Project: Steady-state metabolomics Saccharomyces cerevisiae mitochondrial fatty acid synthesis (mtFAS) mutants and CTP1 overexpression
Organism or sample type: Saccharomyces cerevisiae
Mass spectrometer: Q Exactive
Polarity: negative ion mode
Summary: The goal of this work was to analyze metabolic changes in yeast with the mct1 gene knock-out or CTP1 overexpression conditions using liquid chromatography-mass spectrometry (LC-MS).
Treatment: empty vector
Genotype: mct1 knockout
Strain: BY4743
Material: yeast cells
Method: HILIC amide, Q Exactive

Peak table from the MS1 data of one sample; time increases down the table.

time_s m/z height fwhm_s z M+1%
775 709.112 1.6e6 4 1 26
775 296.063 1.5e6 5 - -
775 226.083 1.4e6 7 - -
775 305.570 9.3e6 5 - -
775 258.038 5.7e6 14 1 8
776 650.104 1.3e6 5 - -
776 402.011 9.9e6 7 1 11
776 101.025 2.8e6 2 - -
776 523.047 2.4e6 5 - -
776 316.115 1.9e6 14 - -
776 154.062 2.9e6 20 1 8
777 421.075 3.6e6 7 - -
778 506.992 1.4e6 6 1 33
778 263.475 3.4e6 7 2 24
778 112.013 2.6e6 1 - -
778 587.979 2.0e6 8 - -
779 376.944 1.0e7 8 1 7
779 241.012 9.4e6 7 1 8
779 134.047 7.9e6 7 - -
780 360.970 6.9e6 8 1 8
780 217.003 3.0e6 39 - -
780 368.999 2.5e6 6 1 11
780 211.001 1.7e6 11 - -
780 420.091 8.4e6 7 - -
780 716.941 1.5e6 5 1 19
781 120.013 2.4e6 9 - -
781 243.043 1.4e6 13 - -
781 134.028 3.9e6 9 1 13
782 259.016 1.7e6 9 - -
783 341.109 7.5e6 6 - -
783 439.088 2.3e6 6 1 18
783 112.013 1.9e6 1 - -
784 482.961 5.7e6 6 1 12
784 564.952 1.4e6 6 1 24
785 251.962 1.4e6 6 - -
785 87.009 3.5e6 2 - -
787 113.025 2.0e6 39 - -
788 85.030 2.5e6 2 - -
789 481.977 2.0e6 7 - -
790 112.012 1.5e6 5 - -
791 178.884 3.4e6 34 - -
791 196.895 2.7e6 35 - -
795 124.041 1.8e6 22 - -
795 682.218 1.6e6 7 - -
796 96.973 1.8e6 19 - -
797 230.126 1.7e6 9 - -
797 130.088 2.5e6 2 - -
800 130.088 2.5e6 11 - -
800 112.012 1.4e6 9 - -
801 245.125 4.7e6 13 - -
801 173.104 4.8e6 14 - -
801 335.157 5.2e6 13 - -
804 78.959 1.0e7 1 - -
804 106.041 2.1e6 1 - -
805 87.009 2.6e6 2 - -
807 202.120 3.2e6 9 - -
809 78.959 1.0e7 8 - -
809 87.009 2.3e6 2 - -
810 130.088 2.4e6 6 - -
814 87.009 1.9e6 2 - -
814 85.030 1.9e6 2 - -
814 307.151 3.1e6 12 1 14
815 134.047 2.4e6 2 - -
815 217.119 3.4e6 12 - -
816 134.047 2.6e6 4 - -
816 96.960 1.0e7 2 - -
816 87.009 2.4e6 2 - -
816 405.128 1.7e6 12 - -
816 78.959 9.1e6 3 - -
819 78.959 8.7e6 2 - -
819 78.959 8.6e6 1 - -
820 134.047 2.5e6 4 - -
820 124.041 1.5e6 18 - -
821 132.030 1.5e6 57 - -
822 85.030 1.5e6 2 - -
822 130.088 2.3e6 78 - -
823 78.959 7.7e6 1 - -
824 78.959 8.3e6 4 - -
824 134.047 2.3e6 4 - -
830 78.959 7.8e6 2 - -
830 133.015 1.4e6 4 - -
831 78.959 6.8e6 1 - -
833 134.047 2.3e6 6 - -
834 134.895 1.3e6 40 - -
834 124.041 1.3e6 61 - -
838 134.895 1.4e6 6 - -
839 78.959 6.9e6 1 - -
840 133.015 1.4e6 11 - -
840 106.041 1.8e6 7 1 6
842 78.959 7.4e6 4 - -
842 134.047 2.1e6 19 - -
845 96.970 7.5e6 29 - -
846 78.959 6.7e6 4 - -
850 133.015 1.3e6 20 - -
856 134.047 1.9e6 3 - -
856 134.895 1.6e6 24 - -
857 78.959 6.2e6 3 - -
859 78.959 5.9e6 3 - -
861 134.047 2.0e6 6 - -
862 96.960 6.9e6 7 - -
